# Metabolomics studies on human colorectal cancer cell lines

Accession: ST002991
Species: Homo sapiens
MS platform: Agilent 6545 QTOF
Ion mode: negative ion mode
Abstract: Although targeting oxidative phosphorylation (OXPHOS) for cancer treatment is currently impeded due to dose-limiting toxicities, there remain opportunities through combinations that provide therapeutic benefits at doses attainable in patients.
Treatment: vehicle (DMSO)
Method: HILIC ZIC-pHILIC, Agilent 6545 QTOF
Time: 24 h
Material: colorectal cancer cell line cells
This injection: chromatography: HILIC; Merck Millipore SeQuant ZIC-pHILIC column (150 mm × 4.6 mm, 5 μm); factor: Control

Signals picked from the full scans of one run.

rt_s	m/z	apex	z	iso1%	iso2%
125	1034.144	6.7e3	-	-	-
125	190.999	6.6e3	-	-	-
125	611.088	6.1e3	3	78	-
125	147.009	5.9e3	-	-	-
125	254.045	4.3e3	-	-	-
125	209.047	3.9e3	-	-	-
125	134.024	3.3e3	-	-	-
126	853.172	8.9e3	-	-	-
126	138.034	8.9e3	-	-	-
126	653.081	8.9e3	-	-	-
126	526.074	8.8e3	-	-	-
126	325.047	8.7e3	-	-	-
126	669.112	8.6e3	-	-	-
126	208.025	8.6e3	-	-	-
126	251.031	8.4e3	-	-	-
126	238.050	8.1e3	-	-	-
126	405.074	8.0e3	-	-	-
126	268.010	7.8e3	-	-	-
126	852.180	7.5e3	-	-	-
126	425.586	7.0e3	-	-	-
126	471.725	6.7e3	-	-	-
126	164.051	6.6e3	-	-	-
126	298.056	6.6e3	-	-	-
126	343.055	6.5e3	-	-	-
126	303.544	6.5e3	-	-	-
126	345.086	6.4e3	-	-	-
126	725.611	6.3e3	-	-	-
126	423.084	5.8e3	-	-	-
126	548.080	5.2e3	1	34	-
126	526.118	5.0e3	-	-	-
126	834.164	4.9e3	-	-	-
126	633.087	4.9e3	-	-	-
126	808.638	4.8e3	-	-	-
126	739.171	4.8e3	1	49	-
126	208.042	4.7e3	-	-	-
126	139.004	4.6e3	-	-	-
126	281.056	4.5e3	-	-	-
126	316.047	4.4e3	-	-	-
126	534.582	4.4e3	-	-	-
126	471.751	4.1e3	-	-	-
126	395.081	4.0e3	-	-	-
126	1108.159	3.9e3	-	-	-
126	295.037	3.3e3	-	-	-
126	516.078	3.2e3	-	-	-
126	158.009	3.2e3	-	-	-
126	1007.001	2.9e3	-	-	-
126	360.035	2.8e3	-	-	-
126	590.085	2.8e3	-	-	-
127	560.900	6.1e3	-	-	-
127	463.070	6.1e3	-	-	-
127	293.174	3.0e3	-	-	-
127	226.007	2.5e3	-	-	-
127	164.001	2.2e3	-	-	-
127	225.011	6.8e3	-	-	-
127	449.063	6.3e3	-	-	-
127	189.048	4.1e3	-	-	-
127	483.758	3.7e3	-	-	-
128	121.030	5.1e3	-	-	-
128	477.397	4.4e3	-	-	-
128	335.038	4.3e3	-	-	-
128	416.582	3.2e3	-	-	-
128	618.069	3.1e3	-	-	-
128	121.043	2.8e3	-	-	-
128	240.014	2.3e3	-	-	-
129	372.122	4.8e3	-	-	-
129	282.041	4.4e3	-	-	-
129	444.996	3.3e3	-	-	-
129	539.093	3.3e3	-	-	-
129	254.041	2.7e3	-	-	-
129	254.017	4.0e3	-	-	-
130	469.078	2.0e3	-	-	-
130	94.005	1.9e3	-	-	-
131	456.081	2.0e3	-	-	-
131	268.028	3.4e3	-	-	-
132	508.583	2.4e3	-	-	-
132	1171.978	2.0e3	-	-	-
133	111.004	2.0e3	-	-	-
133	209.009	3.1e3	-	-	-
133	61.989	1.9e3	-	-	-
134	254.002	2.7e3	-	-	-
136	344.999	3.0e3	-	-	-
136	115.921	2.5e3	-	-	-
137	281.002	2.9e3	-	-	-
137	111.000	2.5e3	-	-	-
138	544.992	2.4e3	-	-	-
139	828.990	2.8e3	-	-	-
139	498.979	2.5e3	-	-	-
141	347.125	2.4e3	-	-	-
141	478.063	2.1e3	-	-	-
142	166.070	2.1e3	-	-	-
143	451.102	2.3e3	-	-	-
144	339.926	4.2e3	-	-	-
144	653.083	2.0e3	-	-	-
146	234.987	2.1e3	-	-	-
146	353.079	2.7e3	-	-	-
148	560.900	5.7e3	-	-	-
148	444.995	2.7e3	-	-	-
148	231.004	4.2e3	-	-	-
151	281.003	2.8e3	-	-	-
152	250.977	2.8e3	-	-	-
